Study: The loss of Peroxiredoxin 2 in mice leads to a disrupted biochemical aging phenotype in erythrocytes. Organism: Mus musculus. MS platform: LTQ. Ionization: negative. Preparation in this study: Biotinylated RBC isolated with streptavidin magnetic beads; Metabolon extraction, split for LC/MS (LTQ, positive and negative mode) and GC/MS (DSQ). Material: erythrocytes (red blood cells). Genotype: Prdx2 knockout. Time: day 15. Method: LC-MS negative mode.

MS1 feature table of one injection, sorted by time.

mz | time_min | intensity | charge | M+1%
363.3 | 4.11 | 1.9e3 | - | -
417.0 | 4.11 | 1.9e3 | - | -
338.0 | 4.11 | 1.9e3 | - | -
433.9 | 4.11 | 1.7e3 | - | -
288.2 | 4.11 | 1.6e3 | - | -
455.7 | 4.11 | 1.6e3 | - | -
542.6 | 4.11 | 1.6e3 | - | -
476.7 | 4.11 | 1.5e3 | - | -
310.5 | 4.11 | 1.4e3 | - | -
327.1 | 4.12 | 2.8e3 | - | -
266.4 | 4.12 | 2.3e3 | - | -
446.8 | 4.12 | 1.9e3 | - | -
287.2 | 4.12 | 1.6e3 | - | -
577.7 | 4.12 | 1.6e3 | - | -
110.2 | 4.12 | 2.4e3 | - | -
344.0 | 4.12 | 1.7e3 | - | -
378.6 | 4.12 | 1.7e3 | - | -
248.2 | 4.12 | 1.6e3 | - | -
346.8 | 4.12 | 1.5e3 | - | -
683.6 | 4.12 | 1.5e3 | - | -
484.5 | 4.12 | 1.4e3 | - | -
373.2 | 4.13 | 2.0e3 | - | -
436.9 | 4.13 | 1.9e3 | - | -
325.0 | 4.13 | 1.7e3 | - | -
315.1 | 4.14 | 3.8e3 | - | -
294.1 | 4.14 | 3.2e3 | - | -
418.7 | 4.14 | 2.9e3 | - | -
216.2 | 4.14 | 2.0e3 | - | -
308.6 | 4.14 | 1.9e3 | - | -
236.1 | 4.14 | 1.6e3 | - | -
508.4 | 4.14 | 1.5e3 | - | -
448.7 | 4.14 | 1.4e3 | - | -
268.6 | 4.15 | 3.3e3 | - | -
258.7 | 4.15 | 3.2e3 | - | -
388.7 | 4.15 | 1.7e3 | - | -
355.1 | 4.15 | 1.5e3 | - | -
308.1 | 4.15 | 1.4e3 | - | -
298.4 | 4.16 | 2.3e3 | - | -
339.5 | 4.16 | 2.0e3 | - | -
384.9 | 4.16 | 1.6e3 | - | -
473.8 | 4.16 | 1.5e3 | - | -
428.5 | 4.16 | 1.4e3 | - | -
440.4 | 4.16 | 3.7e3 | 1 | 37
249.2 | 4.16 | 3.2e3 | - | -
351.1 | 4.16 | 2.1e3 | - | -
433.5 | 4.16 | 1.8e3 | - | -
369.2 | 4.16 | 1.7e3 | - | -
456.4 | 4.16 | 1.7e3 | - | -
562.4 | 4.16 | 1.4e3 | - | -
462.3 | 4.17 | 2.2e3 | - | -
354.2 | 4.17 | 2.0e3 | - | -
395.6 | 4.17 | 1.8e3 | - | -
518.6 | 4.18 | 1.8e3 | - | -
539.7 | 4.18 | 1.7e3 | - | -
461.2 | 4.18 | 1.6e3 | - | -
580.1 | 4.18 | 1.6e3 | - | -
434.3 | 4.18 | 1.4e3 | - | -
573.7 | 4.18 | 1.4e3 | - | -
493.3 | 4.18 | 1.3e3 | - | -
435.6 | 4.19 | 1.9e3 | - | -
501.4 | 4.19 | 1.8e3 | - | -
516.3 | 4.19 | 1.8e3 | - | -
609.7 | 4.19 | 1.6e3 | - | -
415.7 | 4.19 | 1.4e3 | - | -
545.7 | 4.19 | 1.5e3 | - | -
414.7 | 4.19 | 1.4e3 | - | -
692.9 | 4.19 | 1.4e3 | - | -
356.7 | 4.20 | 4.3e3 | - | -
418.4 | 4.20 | 4.0e3 | - | -
398.7 | 4.20 | 2.7e3 | - | -
514.3 | 4.20 | 2.3e3 | - | -
431.5 | 4.20 | 2.3e3 | - | -
449.0 | 4.20 | 1.9e3 | - | -
524.5 | 4.20 | 1.8e3 | - | -
399.8 | 4.20 | 1.8e3 | - | -
272.6 | 4.21 | 2.6e3 | - | -
353.4 | 4.21 | 2.0e3 | - | -
442.3 | 4.21 | 1.9e3 | - | -
479.2 | 4.21 | 1.7e3 | - | -
387.5 | 4.21 | 1.6e3 | - | -
498.8 | 4.21 | 1.6e3 | - | -
350.4 | 4.21 | 1.4e3 | - | -
242.4 | 4.22 | 4.2e3 | - | -
327.0 | 4.22 | 4.1e3 | - | -
502.3 | 4.22 | 3.5e3 | - | -
370.6 | 4.22 | 2.7e3 | - | -
315.8 | 4.22 | 2.1e3 | - | -
396.6 | 4.22 | 2.1e3 | - | -
329.6 | 4.22 | 1.9e3 | - | -
366.4 | 4.22 | 1.7e3 | - | -
620.4 | 4.22 | 1.5e3 | - | -
476.4 | 4.22 | 1.5e3 | - | -
471.7 | 4.22 | 1.4e3 | - | -
315.0 | 4.22 | 2.4e3 | - | -
484.5 | 4.22 | 2.2e3 | - | -
576.6 | 4.22 | 1.7e3 | - | -
224.4 | 4.22 | 1.4e3 | - | -
411.2 | 4.23 | 2.0e3 | - | -
345.0 | 4.23 | 1.9e3 | - | -
584.8 | 4.23 | 1.5e3 | - | -
540.0 | 4.23 | 1.5e3 | - | -
474.6 | 4.24 | 1.9e3 | - | -
433.2 | 4.24 | 1.8e3 | - | -
372.3 | 4.25 | 2.7e3 | - | -
456.7 | 4.25 | 2.7e3 | - | -
274.2 | 4.25 | 2.0e3 | - | -
445.8 | 4.25 | 1.9e3 | - | -
443.1 | 4.25 | 1.8e3 | - | -
403.9 | 4.25 | 1.7e3 | - | -
486.8 | 4.25 | 1.7e3 | - | -
352.5 | 4.25 | 1.4e3 | - | -
408.2 | 4.25 | 1.4e3 | - | -
339.1 | 4.25 | 2.5e3 | - | -
426.4 | 4.25 | 2.3e3 | - | -
384.6 | 4.25 | 2.3e3 | - | -
541.3 | 4.25 | 1.5e3 | - | -
335.6 | 4.25 | 1.4e3 | - | -
496.1 | 4.26 | 1.8e3 | - | -
416.9 | 4.26 | 1.8e3 | - | -
645.4 | 4.26 | 1.7e3 | - | -
392.8 | 4.27 | 2.2e3 | - | -
612.7 | 4.27 | 2.1e3 | - | -
266.1 | 4.27 | 2.0e3 | - | -
437.2 | 4.27 | 2.0e3 | - | -
300.5 | 4.27 | 1.9e3 | - | -
247.3 | 4.27 | 1.9e3 | - | -
455.8 | 4.27 | 1.8e3 | - | -
497.8 | 4.27 | 1.7e3 | - | -
387.1 | 4.27 | 1.7e3 | - | -
348.9 | 4.27 | 1.4e3 | - | -
308.2 | 4.28 | 1.9e3 | - | -
636.6 | 4.28 | 1.6e3 | - | -
466.5 | 4.28 | 1.5e3 | - | -
224.1 | 4.28 | 1.4e3 | - | -
666.2 | 4.28 | 1.4e3 | - | -
272.4 | 4.28 | 3.3e3 | - | -
156.2 | 4.28 | 2.8e3 | - | -
555.9 | 4.28 | 1.9e3 | - | -
342.3 | 4.28 | 1.8e3 | - | -
338.0 | 4.28 | 1.7e3 | - | -
354.6 | 4.28 | 1.6e3 | - | -
636.0 | 4.28 | 1.5e3 | - | -
369.5 | 4.28 | 1.5e3 | - | -
451.4 | 4.28 | 1.3e3 | - | -
327.2 | 4.29 | 3.7e3 | - | -
398.9 | 4.29 | 1.7e3 | - | -
424.7 | 4.29 | 1.6e3 | - | -
478.6 | 4.29 | 1.4e3 | - | -
336.3 | 4.29 | 1.4e3 | - | -
237.2 | 4.30 | 3.6e3 | - | -
402.9 | 4.30 | 1.6e3 | - | -
498.9 | 4.30 | 1.5e3 | - | -
670.3 | 4.30 | 1.5e3 | - | -
412.8 | 4.30 | 1.5e3 | - | -
294.2 | 4.30 | 1.5e3 | - | -
302.3 | 4.30 | 1.4e3 | - | -
228.3 | 4.31 | 5.6e3 | - | -
329.1 | 4.31 | 3.5e3 | - | -
417.3 | 4.31 | 2.9e3 | - | -
438.4 | 4.31 | 2.2e3 | - | -
619.6 | 4.31 | 1.9e3 | - | -
582.1 | 4.31 | 1.6e3 | - | -
468.6 | 4.31 | 1.4e3 | - | -
127.2 | 4.31 | 1.1e4 | - | -
195.1 | 4.31 | 6.0e3 | - | -
190.3 | 4.31 | 4.2e3 | - | -
416.3 | 4.31 | 4.0e3 | - | -
731.6 | 4.31 | 1.7e3 | - | -
548.0 | 4.31 | 1.7e3 | - | -
290.2 | 4.31 | 1.6e3 | - | -
510.4 | 4.31 | 1.5e3 | - | -
436.6 | 4.31 | 1.4e3 | - | -
488.6 | 4.31 | 1.4e3 | - | -
439.8 | 4.32 | 2.9e3 | - | -
430.6 | 4.32 | 2.5e3 | - | -
268.2 | 4.32 | 2.3e3 | - | -
350.9 | 4.32 | 1.8e3 | - | -
451.8 | 4.32 | 1.5e3 | - | -
521.9 | 4.32 | 1.4e3 | - | -
338.5 | 4.33 | 2.3e3 | - | -
438.1 | 4.33 | 2.2e3 | - | -
479.2 | 4.33 | 2.0e3 | - | -
289.2 | 4.33 | 1.6e3 | - | -
355.1 | 4.33 | 1.5e3 | - | -
676.2 | 4.33 | 1.4e3 | - | -
354.1 | 4.33 | 1.4e3 | - | -
371.4 | 4.34 | 2.4e3 | - | -
362.5 | 4.34 | 1.8e3 | - | -
497.0 | 4.34 | 1.6e3 | - | -
654.8 | 4.34 | 1.5e3 | - | -
494.3 | 4.34 | 1.5e3 | - | -
376.4 | 4.34 | 1.5e3 | - | -
245.9 | 4.34 | 1.5e3 | - | -
392.2 | 4.34 | 1.5e3 | - | -
504.7 | 4.34 | 1.4e3 | - | -
352.8 | 4.34 | 1.4e3 | - | -
324.3 | 4.34 | 1.4e3 | - | -
356.7 | 4.34 | 4.7e3 | - | -
308.5 | 4.34 | 2.7e3 | - | -
434.5 | 4.34 | 1.9e3 | - | -
234.4 | 4.34 | 1.8e3 | - | -
576.1 | 4.34 | 1.7e3 | - | -
597.9 | 4.34 | 1.4e3 | - | -
474.8 | 4.34 | 1.4e3 | - | -
261.2 | 4.35 | 7.1e3 | - | -
617.7 | 4.35 | 3.8e3 | - | -
398.5 | 4.35 | 2.2e3 | - | -
389.7 | 4.35 | 1.6e3 | - | -
250.3 | 4.36 | 5.4e3 | - | -
248.2 | 4.36 | 3.2e3 | - | -
618.2 | 4.36 | 2.7e3 | - | -
534.3 | 4.36 | 2.5e3 | - | -
619.0 | 4.36 | 2.5e3 | - | -
644.3 | 4.36 | 1.7e3 | - | -
328.3 | 4.37 | 2.9e3 | - | -
523.1 | 4.37 | 2.0e3 | - | -
601.4 | 4.37 | 1.7e3 | - | -
395.8 | 4.37 | 1.7e3 | - | -
260.3 | 4.37 | 1.5e3 | - | -
623.3 | 4.37 | 1.3e3 | - | -
259.2 | 4.37 | 3.3e3 | - | -
373.6 | 4.37 | 2.4e3 | - | -
357.5 | 4.37 | 1.6e3 | - | -
687.3 | 4.37 | 1.6e3 | - | -
535.5 | 4.37 | 1.4e3 | - | -
399.3 | 4.38 | 3.2e3 | - | -
344.1 | 4.38 | 2.4e3 | - | -
224.2 | 4.38 | 2.2e3 | - | -
345.0 | 4.38 | 2.0e3 | - | -
387.7 | 4.38 | 1.7e3 | - | -
676.5 | 4.38 | 1.4e3 | 1 | 63
413.7 | 4.39 | 2.2e3 | - | -
377.7 | 4.39 | 1.9e3 | - | -
422.4 | 4.39 | 1.7e3 | - | -
374.9 | 4.40 | 5.7e3 | 1 | 30
400.8 | 4.40 | 5.0e3 | - | -
386.9 | 4.40 | 2.3e3 | - | -
527.8 | 4.40 | 1.6e3 | - | -
379.4 | 4.40 | 1.6e3 | - | -
689.7 | 4.40 | 1.5e3 | - | -
411.3 | 4.40 | 1.5e3 | - | -
615.9 | 4.40 | 1.4e3 | - | -
454.8 | 4.40 | 1.3e3 | - | -
372.8 | 4.40 | 4.3e3 | - | -
370.9 | 4.40 | 2.9e3 | - | -
327.6 | 4.40 | 2.0e3 | - | -
462.4 | 4.40 | 1.8e3 | - | -
722.8 | 4.40 | 1.7e3 | - | -
345.7 | 4.40 | 1.6e3 | - | -
309.4 | 4.40 | 1.6e3 | - | -
406.8 | 4.40 | 1.6e3 | - | -
538.2 | 4.40 | 1.6e3 | - | -
647.1 | 4.40 | 1.5e3 | - | -
332.2 | 4.40 | 1.4e3 | - | -
685.1 | 4.40 | 1.4e3 | - | -
407.9 | 4.41 | 2.7e3 | - | -
325.5 | 4.41 | 2.3e3 | - | -
490.7 | 4.41 | 2.1e3 | - | -
426.8 | 4.41 | 1.7e3 | - | -
514.5 | 4.41 | 1.7e3 | - | -
341.2 | 4.41 | 1.7e3 | - | -
554.4 | 4.41 | 1.4e3 | - | -
429.5 | 4.42 | 2.9e3 | - | -
274.4 | 4.42 | 1.9e3 | - | -
404.7 | 4.42 | 1.7e3 | - | -
433.0 | 4.42 | 1.7e3 | - | -
475.7 | 4.42 | 1.5e3 | - | -
340.5 | 4.42 | 1.5e3 | - | -
587.9 | 4.42 | 1.4e3 | - | -
206.2 | 4.43 | 5.4e3 | - | -
273.1 | 4.43 | 2.4e3 | - | -
520.1 | 4.43 | 2.3e3 | - | -
325.1 | 4.43 | 2.0e3 | - | -
418.8 | 4.43 | 2.0e3 | - | -
302.5 | 4.43 | 1.9e3 | - | -
414.7 | 4.43 | 1.6e3 | - | -
439.3 | 4.43 | 1.6e3 | - | -
336.6 | 4.43 | 1.5e3 | - | -
437.6 | 4.43 | 1.4e3 | - | -
264.4 | 4.43 | 2.8e3 | - | -
511.6 | 4.43 | 1.7e3 | - | -
444.3 | 4.43 | 1.5e3 | - | -
257.2 | 4.44 | 1.3e4 | - | -
330.5 | 4.44 | 4.5e3 | - | -
258.3 | 4.44 | 4.2e3 | - | -
363.2 | 4.44 | 2.3e3 | - | -
462.7 | 4.44 | 1.9e3 | - | -
488.5 | 4.44 | 1.9e3 | - | -
381.0 | 4.44 | 1.5e3 | - | -
343.4 | 4.45 | 2.6e3 | - | -
235.1 | 4.45 | 2.3e3 | - | -
432.7 | 4.45 | 1.9e3 | - | -
674.3 | 4.45 | 1.8e3 | - | -
623.9 | 4.45 | 1.6e3 | - | -
472.2 | 4.45 | 1.5e3 | - | -
658.4 | 4.45 | 1.4e3 | - | -
239.1 | 4.46 | 1.0e4 | 1 | 20
262.2 | 4.46 | 4.7e3 | - | -
329.2 | 4.46 | 4.7e3 | - | -
348.3 | 4.46 | 2.7e3 | - | -
424.7 | 4.46 | 2.4e3 | - | -
420.7 | 4.46 | 1.9e3 | - | -
661.9 | 4.46 | 1.8e3 | - | -
276.1 | 4.46 | 1.4e3 | - | -
673.2 | 4.46 | 1.4e3 | - | -
392.7 | 4.46 | 2.3e3 | - | -
432.0 | 4.46 | 2.2e3 | - | -
367.3 | 4.46 | 2.1e3 | - | -
362.3 | 4.46 | 1.7e3 | - | -
478.5 | 4.46 | 1.6e3 | - | -
355.3 | 4.46 | 1.6e3 | - | -
492.4 | 4.46 | 1.5e3 | - | -
435.8 | 4.47 | 1.7e3 | - | -
275.3 | 4.47 | 1.7e3 | - | -
670.3 | 4.47 | 1.5e3 | - | -
594.0 | 4.47 | 1.4e3 | - | -
582.7 | 4.47 | 1.3e3 | - | -
144.3 | 4.48 | 7.9e3 | - | -
287.4 | 4.48 | 2.1e3 | - | -
485.0 | 4.48 | 1.9e3 | - | -
560.8 | 4.48 | 1.6e3 | - | -
518.3 | 4.48 | 1.3e3 | - | -
344.9 | 4.48 | 3.1e3 | - | -
368.8 | 4.48 | 2.0e3 | - | -
409.4 | 4.48 | 1.9e3 | - | -
521.6 | 4.48 | 1.6e3 | - | -
554.8 | 4.48 | 1.6e3 | - | -
385.7 | 4.48 | 1.6e3 | - | -
383.3 | 4.48 | 1.6e3 | - | -
395.1 | 4.48 | 1.5e3 | - | -
357.6 | 4.48 | 1.5e3 | - | -
559.6 | 4.48 | 1.5e3 | - | -
513.5 | 4.48 | 1.4e3 | - | -
546.6 | 4.49 | 2.1e3 | - | -
315.8 | 4.49 | 2.0e3 | - | -
515.4 | 4.49 | 1.7e3 | - | -
345.8 | 4.49 | 1.5e3 | - | -
337.2 | 4.49 | 1.4e3 | - | -
428.6 | 4.49 | 1.4e3 | - | -
353.4 | 4.50 | 2.4e3 | - | -
434.5 | 4.50 | 1.8e3 | - | -
451.8 | 4.50 | 1.6e3 | - | -
711.2 | 4.50 | 1.4e3 | - | -
542.4 | 4.50 | 1.3e3 | - | -
436.7 | 4.51 | 2.9e3 | - | -
650.9 | 4.51 | 2.1e3 | - | -
500.4 | 4.51 | 1.9e3 | - | -
585.3 | 4.51 | 1.9e3 | - | -
349.0 | 4.51 | 1.8e3 | - | -
394.7 | 4.51 | 1.8e3 | - | -
590.5 | 4.51 | 1.8e3 | - | -
512.2 | 4.51 | 1.8e3 | - | -
324.2 | 4.51 | 1.6e3 | - | -
612.9 | 4.51 | 1.6e3 | - | -
415.7 | 4.51 | 1.5e3 | - | -
496.0 | 4.51 | 1.4e3 | - | -
350.1 | 4.51 | 1.4e3 | - | -
364.2 | 4.52 | 3.8e3 | - | -
506.7 | 4.52 | 1.8e3 | - | -
618.3 | 4.52 | 1.8e3 | - | -
545.9 | 4.52 | 1.8e3 | - | -
575.2 | 4.52 | 1.7e3 | - | -
446.5 | 4.52 | 1.7e3 | - | -
528.2 | 4.52 | 1.6e3 | - | -
306.4 | 4.52 | 1.5e3 | - | -
485.9 | 4.52 | 1.4e3 | - | -
441.5 | 4.52 | 1.4e3 | - | -
418.4 | 4.52 | 4.0e3 | - | -
286.5 | 4.52 | 3.9e3 | - | -
502.4 | 4.52 | 2.7e3 | - | -
460.6 | 4.52 | 2.6e3 | - | -
521.3 | 4.52 | 2.0e3 | - | -
359.7 | 4.52 | 1.9e3 | - | -
497.3 | 4.52 | 1.8e3 | - | -
387.2 | 4.52 | 1.6e3 | - | -
426.5 | 4.52 | 1.5e3 | - | -
538.3 | 4.52 | 1.5e3 | - | -
350.6 | 4.52 | 1.5e3 | - | -
457.1 | 4.53 | 1.1e4 | 1 | 38
329.4 | 4.53 | 3.8e3 | - | -
343.0 | 4.53 | 3.3e3 | - | -
392.4 | 4.53 | 2.5e3 | - | -
412.6 | 4.53 | 2.0e3 | - | -
445.1 | 4.53 | 1.5e3 | - | -
439.9 | 4.54 | 2.6e3 | - | -
461.8 | 4.54 | 1.8e3 | - | -
500.7 | 4.54 | 1.8e3 | - | -
414.0 | 4.54 | 1.7e3 | - | -
620.4 | 4.54 | 1.6e3 | - | -
447.8 | 4.54 | 1.5e3 | - | -
311.2 | 4.54 | 1.4e4 | - | -
228.3 | 4.54 | 7.7e3 | - | -
398.7 | 4.54 | 4.4e3 | - | -
301.2 | 4.54 | 3.2e3 | - | -
341.0 | 4.54 | 2.2e3 | - | -
525.0 | 4.54 | 1.8e3 | - | -
413.0 | 4.54 | 1.7e3 | - | -
494.3 | 4.54 | 1.4e3 | - | -
174.3 | 4.55 | 1.1e4 | - | -
250.3 | 4.55 | 3.6e3 | - | -
